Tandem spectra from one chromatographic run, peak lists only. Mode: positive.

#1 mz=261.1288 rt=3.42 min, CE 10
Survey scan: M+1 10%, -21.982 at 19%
[87.0285, 25];[104.0828, 23];[116.9312, 23];[158.9916, 23];[199.2167, 25]
[238.9763, 43];[256.7747, 25];[261.1259, 100]

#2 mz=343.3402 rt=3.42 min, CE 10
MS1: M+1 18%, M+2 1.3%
[109.9028, 29];[123.0424, 43];[140.9846, 29];[158.0821, 33];[166.9238, 29]
[180.0651, 37];[184.1694, 100];[230.9207, 31];[255.2462, 71];[259.1437, 63]
[285.0632, 27];[326.3143, 76];[327.3179, 67];[343.3447, 59]

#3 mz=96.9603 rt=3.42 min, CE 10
[50.4805, 100];[68.8286, 100]

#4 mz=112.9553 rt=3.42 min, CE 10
[73.7829, 100];[84.7380, 88];[86.3236, 88]

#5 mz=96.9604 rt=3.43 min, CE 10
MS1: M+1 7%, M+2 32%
[53.6724, 95];[78.9946, 100];[85.3255, 78]

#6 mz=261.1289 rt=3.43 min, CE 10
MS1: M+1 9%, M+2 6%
[133.9120, 65];[151.9269, 100];[179.1892, 41];[205.0824, 65]

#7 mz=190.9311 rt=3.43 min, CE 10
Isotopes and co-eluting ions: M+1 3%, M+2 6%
[72.0417, 74];[74.3637, 100];[74.5136, 95];[92.2169, 74];[104.6231, 84]

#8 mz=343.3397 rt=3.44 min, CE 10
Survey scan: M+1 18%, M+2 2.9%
[140.9960, 100];[184.1698, 92];[202.8416, 64];[217.8070, 92]

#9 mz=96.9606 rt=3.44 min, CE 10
[58.5686, 100];[58.7843, 48];[62.8843, 45];[65.4328, 87];[70.8677, 45]
[71.4238, 48];[71.8748, 51];[77.8692, 45];[91.7977, 45];[95.2224, 48]

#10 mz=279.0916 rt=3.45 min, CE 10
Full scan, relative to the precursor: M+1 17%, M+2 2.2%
[167.9163, 53];[173.0611, 65];[201.0457, 100];[261.7748, 41]

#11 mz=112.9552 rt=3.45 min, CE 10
[74.9383, 100];[77.0603, 93];[86.4549, 100]

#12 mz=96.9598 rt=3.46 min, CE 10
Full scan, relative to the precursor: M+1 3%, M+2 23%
[57.5479, 54];[70.0380, 58];[75.2887, 58];[78.6919, 54];[81.2163, 58]
[83.8151, 54];[90.4763, 100]

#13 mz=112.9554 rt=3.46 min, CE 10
[83.6311, 94];[108.8473, 100]

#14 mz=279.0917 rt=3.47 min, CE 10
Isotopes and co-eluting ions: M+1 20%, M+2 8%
[172.8607, 30];[174.9551, 84];[190.8722, 25];[195.2072, 23];[201.0467, 100]
[202.0527, 44];[211.1895, 38];[213.8897, 53];[253.0410, 25];[255.7669, 27]
[271.2079, 38];[279.0891, 100]

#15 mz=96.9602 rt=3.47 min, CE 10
[65.6816, 100];[79.4498, 93]

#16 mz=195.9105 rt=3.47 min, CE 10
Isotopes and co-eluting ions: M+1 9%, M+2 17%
[72.6107, 65];[83.3256, 61];[114.5307, 100]

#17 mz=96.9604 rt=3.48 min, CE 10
[66.7536, 100];[73.5465, 86];[92.5548, 88]

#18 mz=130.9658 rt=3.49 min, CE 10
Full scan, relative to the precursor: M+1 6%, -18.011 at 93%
[56.8770, 88];[58.0164, 82];[59.1437, 88];[60.0633, 94];[60.0772, 100]
[67.3893, 82];[68.2225, 88];[69.7475, 88];[70.7510, 82];[71.7298, 88]
[94.7907, 82]

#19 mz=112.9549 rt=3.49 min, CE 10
[51.8523, 100];[75.3244, 100];[82.0023, 100];[84.2228, 100];[86.3531, 100]
[90.3980, 100]

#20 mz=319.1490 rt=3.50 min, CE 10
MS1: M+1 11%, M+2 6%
[111.0562, 11];[117.0331, 58];[128.0695, 11];[132.0421, 21];[143.0588, 17]
[145.0263, 45];[168.8947, 7];[174.0574, 11];[174.1524, 9];[177.0544, 95]
[224.0487, 8];[224.8224, 8];[231.0730, 19];[235.0252, 10];[256.0926, 20]
[258.1037, 19];[259.1180, 26];[277.1236, 36];[277.1308, 100];[277.1723, 21]
[278.1295, 34];[284.1057, 9];[284.1123, 28];[284.8677, 13];[285.0287, 8]
[294.3363, 8];[294.9446, 8];[319.1513, 30]

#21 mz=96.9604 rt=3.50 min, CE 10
[82.5833, 100]

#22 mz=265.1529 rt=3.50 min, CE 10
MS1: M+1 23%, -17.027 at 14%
[74.0857, 14];[89.0396, 48];[133.9120, 36];[147.0410, 19];[152.8707, 13]
[156.8893, 20];[157.8912, 15];[177.0562, 100];[185.8901, 13];[188.0281, 14]
[196.9136, 34];[198.9341, 60]

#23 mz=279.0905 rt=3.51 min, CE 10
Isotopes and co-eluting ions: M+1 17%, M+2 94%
[119.0630, 12];[149.9046, 22];[152.9011, 14];[174.0537, 26];[198.8867, 26]
[201.0452, 72];[210.9872, 28];[213.8936, 15];[279.0887, 100]

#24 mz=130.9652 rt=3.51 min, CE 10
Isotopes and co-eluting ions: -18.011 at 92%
[61.7842, 100];[69.6022, 39];[71.9266, 42];[73.5184, 42];[103.3036, 42]

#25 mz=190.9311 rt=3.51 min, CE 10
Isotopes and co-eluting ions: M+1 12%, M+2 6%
[57.9939, 74];[112.9645, 74];[132.0325, 100];[132.9153, 79];[176.9932, 88]

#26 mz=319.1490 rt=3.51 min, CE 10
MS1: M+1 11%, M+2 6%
[87.0890, 15];[117.0337, 28];[145.0260, 93];[145.0335, 12];[149.0609, 21]
[174.8771, 15];[177.0529, 100];[180.8549, 15];[222.0085, 48];[229.0265, 14]
[231.0757, 27];[239.1152, 16];[259.1185, 23];[284.1124, 28];[285.1076, 15]
[319.1526, 77]

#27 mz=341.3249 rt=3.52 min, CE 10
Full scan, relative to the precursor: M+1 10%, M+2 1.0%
[85.0827, 8];[112.1113, 29];[127.0501, 7];[139.1100, 14];[168.9571, 10]
[213.9342, 8];[219.0570, 19];[221.8799, 10];[233.9509, 7];[245.8532, 7]
[255.1038, 8];[261.9022, 20];[301.0833, 17];[332.3356, 8];[341.3255, 100]

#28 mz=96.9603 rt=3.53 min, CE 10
[61.5816, 94];[67.8817, 88];[68.6764, 100];[69.5750, 94];[91.7223, 94]

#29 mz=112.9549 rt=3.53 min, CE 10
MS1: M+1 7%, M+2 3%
[50.4704, 78];[51.8192, 78];[59.8653, 78];[65.5948, 83];[69.4172, 78]
[70.6970, 100];[88.4780, 78];[96.7804, 94];[101.7218, 78]

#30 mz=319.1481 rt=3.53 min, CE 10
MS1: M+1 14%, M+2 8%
[90.9813, 21];[90.9920, 20];[91.0037, 20];[117.0306, 22];[117.0346, 50]
[145.0285, 100];[149.0578, 54];[160.0333, 30];[177.0515, 86];[222.0545, 20]
[255.9814, 24];[260.7234, 20];[270.1107, 21];[277.1285, 29];[284.1127, 36]

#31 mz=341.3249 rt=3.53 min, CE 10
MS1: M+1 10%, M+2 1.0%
[69.8897, 18];[191.0679, 45];[323.3164, 25];[341.3210, 100]

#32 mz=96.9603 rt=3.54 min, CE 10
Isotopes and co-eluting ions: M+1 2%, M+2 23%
[56.2866, 80];[60.0528, 75];[64.9982, 75];[69.8319, 100];[70.5276, 75]
[80.1878, 70];[82.1730, 75];[89.4630, 75]

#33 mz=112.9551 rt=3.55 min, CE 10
[59.1639, 100];[62.6307, 93];[73.1805, 93];[94.9207, 100];[107.4187, 100]

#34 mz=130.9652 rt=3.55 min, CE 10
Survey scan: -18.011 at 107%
[58.9039, 100];[61.9130, 100];[61.9586, 100]

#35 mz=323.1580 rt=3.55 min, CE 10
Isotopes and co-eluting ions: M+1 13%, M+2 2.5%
[68.0869, 44];[84.9554, 44];[86.8676, 100];[117.0310, 50];[117.0616, 44]
[129.9489, 56];[163.9689, 56];[176.8787, 44];[177.0571, 65];[185.0461, 44]
[202.8275, 79];[246.8255, 47];[261.1175, 79];[296.9910, 47]

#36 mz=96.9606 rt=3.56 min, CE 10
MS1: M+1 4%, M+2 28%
[75.3387, 100]

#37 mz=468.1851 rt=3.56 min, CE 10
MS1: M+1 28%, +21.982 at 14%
[52.9860, 23];[61.8847, 25];[68.0685, 25];[69.9226, 24];[120.0476, 60]
[147.0434, 63];[148.0466, 75];[198.2467, 25];[211.9397, 23];[241.9028, 23]
[278.1577, 23];[281.9659, 32];[297.0790, 25];[314.0977, 100];[333.8298, 50]
[340.7807, 25];[393.2279, 27];[457.5381, 32];[468.1830, 28]

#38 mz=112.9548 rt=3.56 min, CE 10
[62.1991, 58];[68.0493, 54];[71.8137, 65];[82.3818, 54];[83.7504, 100]

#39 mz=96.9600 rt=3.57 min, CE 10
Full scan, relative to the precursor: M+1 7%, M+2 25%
[57.9675, 100];[73.3554, 93];[82.4443, 93]

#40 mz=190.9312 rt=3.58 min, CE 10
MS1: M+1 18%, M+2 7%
[60.3454, 45];[71.1376, 42];[71.9398, 100];[79.2123, 42];[86.7821, 45]
[90.4106, 73];[97.7385, 48];[117.0695, 55];[117.8027, 94];[123.3260, 45]
[135.2049, 57];[158.3764, 48]

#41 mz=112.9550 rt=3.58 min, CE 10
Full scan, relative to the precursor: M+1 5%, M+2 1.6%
[51.6887, 45];[64.7039, 51];[65.0966, 100];[69.6542, 48];[101.4165, 48]

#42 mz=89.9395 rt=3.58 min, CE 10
[56.9857, 100];[75.8637, 94];[76.8954, 88];[77.3583, 94]

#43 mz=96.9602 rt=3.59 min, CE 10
[80.7527, 100]

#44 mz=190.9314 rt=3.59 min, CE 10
[89.8774, 100];[96.6897, 70];[121.6800, 70];[127.5848, 75];[142.9985, 70]

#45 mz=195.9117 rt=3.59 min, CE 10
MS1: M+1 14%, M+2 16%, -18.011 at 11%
[90.0224, 64];[142.0854, 64];[158.9592, 100];[165.0682, 64]

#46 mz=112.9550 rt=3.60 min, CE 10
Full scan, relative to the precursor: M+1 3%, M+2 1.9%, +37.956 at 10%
[57.8550, 93];[63.2911, 100];[72.4383, 93];[102.1212, 93]

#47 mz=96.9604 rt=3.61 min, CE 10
[62.4440, 93];[62.5146, 100];[71.5951, 100];[83.3297, 93];[93.1004, 93]

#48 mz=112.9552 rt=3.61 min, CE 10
[79.9405, 100]

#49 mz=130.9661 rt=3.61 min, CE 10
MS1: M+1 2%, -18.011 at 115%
[69.9558, 100];[72.4654, 97]

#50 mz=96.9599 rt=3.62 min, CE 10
[54.2115, 80];[66.5746, 70];[70.3920, 100];[73.7827, 73];[75.7632, 70]
[77.2082, 70];[79.3310, 85];[84.2859, 78];[91.6135, 70]

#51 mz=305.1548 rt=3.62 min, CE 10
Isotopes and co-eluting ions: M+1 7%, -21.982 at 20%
[94.8589, 33];[108.8860, 33];[139.0383, 65];[146.0310, 100];[146.9085, 33]
[147.0431, 74];[149.0590, 70];[161.1247, 72];[172.8626, 58];[174.8915, 42]
[192.7897, 37];[208.8822, 74];[212.1831, 42];[217.8582, 37];[230.8625, 33]

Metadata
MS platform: Waters SYNAPT G2-S
